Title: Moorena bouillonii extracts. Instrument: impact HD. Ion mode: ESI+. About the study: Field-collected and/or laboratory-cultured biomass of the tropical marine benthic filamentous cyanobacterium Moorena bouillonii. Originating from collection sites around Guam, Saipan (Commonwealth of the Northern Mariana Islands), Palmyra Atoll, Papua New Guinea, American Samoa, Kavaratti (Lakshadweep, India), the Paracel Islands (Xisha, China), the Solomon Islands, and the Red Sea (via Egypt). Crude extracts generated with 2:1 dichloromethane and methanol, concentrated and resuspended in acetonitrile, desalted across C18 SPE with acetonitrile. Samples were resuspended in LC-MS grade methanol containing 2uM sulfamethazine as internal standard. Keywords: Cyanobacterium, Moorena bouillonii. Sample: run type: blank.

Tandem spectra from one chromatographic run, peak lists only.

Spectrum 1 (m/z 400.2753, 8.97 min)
• 400.2746  1.000
• 90.9480  0.109
• 158.9408  0.052

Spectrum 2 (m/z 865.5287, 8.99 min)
• 587.2267  1.000
• 588.2297  0.420
• 865.5269  0.305
• 605.2376  0.107
• 589.2330  0.076
• 606.2375  0.040
• 499.2473  0.040
• 543.2346  0.037

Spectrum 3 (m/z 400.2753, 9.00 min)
• 400.2744  1.000
• 90.9453  0.093
• 158.9429  0.085
• 226.9382  0.049
• 398.2582  0.049

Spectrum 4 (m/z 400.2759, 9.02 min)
• 400.2767  1.000
• 90.9467  0.058
• 196.9718  0.053

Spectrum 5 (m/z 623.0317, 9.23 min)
• 623.0311  1.000
• 540.0044  0.865
• 477.9860  0.307
• 558.0158  0.275
• 455.9810  0.200
• 475.9865  0.193
• 393.9630  0.174
• 413.9712  0.132
• 415.9668  0.117
• 331.9432  0.112
• 541.0055  0.096
• 351.9494  0.052
• 289.9304  0.046
• 287.9359  0.045
• 329.9478  0.045
• 269.9232  0.041
• 457.9795  0.041
• 478.9852  0.040
• 311.9357  0.039
• 290.9126  0.039
• 353.9514  0.038
• 411.9747  0.038

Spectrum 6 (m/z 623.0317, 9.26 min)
• 623.0321  1.000
• 540.0040  0.982
• 477.9848  0.400
• 558.0150  0.304
• 475.9894  0.226
• 393.9622  0.206
• 455.9827  0.178
• 415.9658  0.142
• 541.0070  0.115
• 331.9433  0.114
• 413.9698  0.113
• 351.9509  0.092
• 457.9783  0.077
• 289.9315  0.057
• 478.9889  0.050
• 125.9649  0.048
• 559.0196  0.048
• 291.9274  0.046
• 311.9374  0.045
• 395.9594  0.044
• 269.9231  0.043
• 373.9562  0.041

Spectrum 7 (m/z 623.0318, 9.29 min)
• 540.0037  1.000
• 623.0311  0.987
• 477.9858  0.371
• 558.0149  0.340
• 393.9644  0.239
• 475.9902  0.232
• 455.9832  0.211
• 413.9719  0.145
• 415.9654  0.142
• 331.9435  0.139
• 541.0047  0.110
• 351.9507  0.081
• 457.9795  0.081
• 329.9478  0.058
• 289.9304  0.058
• 373.9556  0.049
• 353.9457  0.049
• 269.9241  0.046
• 287.9343  0.044
• 333.9389  0.043
• 559.0202  0.043
• 125.9657  0.043

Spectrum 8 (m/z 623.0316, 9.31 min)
• 623.0314  1.000
• 540.0041  0.910
• 477.9850  0.385
• 558.0139  0.321
• 393.9637  0.236
• 475.9906  0.196
• 455.9838  0.161
• 413.9711  0.144
• 415.9675  0.135
• 541.0071  0.132
• 331.9442  0.114
• 351.9521  0.078
• 289.9311  0.067
• 457.9800  0.051
• 287.9350  0.048
• 353.9456  0.048
• 478.9826  0.048
• 395.9585  0.047
• 269.9240  0.044
• 125.9660  0.044
• 291.9267  0.043
• 329.9483  0.041

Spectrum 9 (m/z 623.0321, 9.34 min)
• 623.0320  1.000
• 540.0045  0.959
• 477.9863  0.408
• 558.0148  0.306
• 393.9642  0.218
• 475.9903  0.194
• 455.9821  0.181
• 413.9701  0.151
• 415.9654  0.135
• 331.9448  0.112
• 541.0074  0.107
• 351.9507  0.088
• 289.9318  0.069
• 457.9776  0.063
• 353.9469  0.062
• 395.9592  0.044
• 478.9836  0.042
• 287.9354  0.041
• 559.0187  0.040
• 352.9362  0.039

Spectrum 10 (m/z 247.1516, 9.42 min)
• 124.0606  1.000
• 148.0635  0.269
• 165.0915  0.102
• 107.0319  0.091
• 125.0636  0.053
• 83.0290  0.034

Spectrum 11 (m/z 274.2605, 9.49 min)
• 274.2608  1.000
• 256.2493  0.167
• 254.2363  0.119
• 88.0443  0.101
• 106.0571  0.101
• 230.1238  0.084
• 102.0625  0.063
• 230.2325  0.059
• 124.0604  0.054

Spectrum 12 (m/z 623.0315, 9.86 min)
• 623.0317  1.000
• 540.0035  0.940
• 477.9849  0.371
• 558.0149  0.312
• 475.9897  0.216
• 393.9632  0.190
• 455.9829  0.173
• 413.9706  0.136
• 415.9662  0.128
• 331.9445  0.107
• 541.0063  0.096
• 351.9511  0.086
• 457.9792  0.065
• 289.9315  0.056
• 478.9829  0.044
• 353.9473  0.043
• 269.9228  0.042
• 290.9146  0.040
• 287.9351  0.039
• 559.0175  0.038
• 373.9560  0.038
• 311.9370  0.036
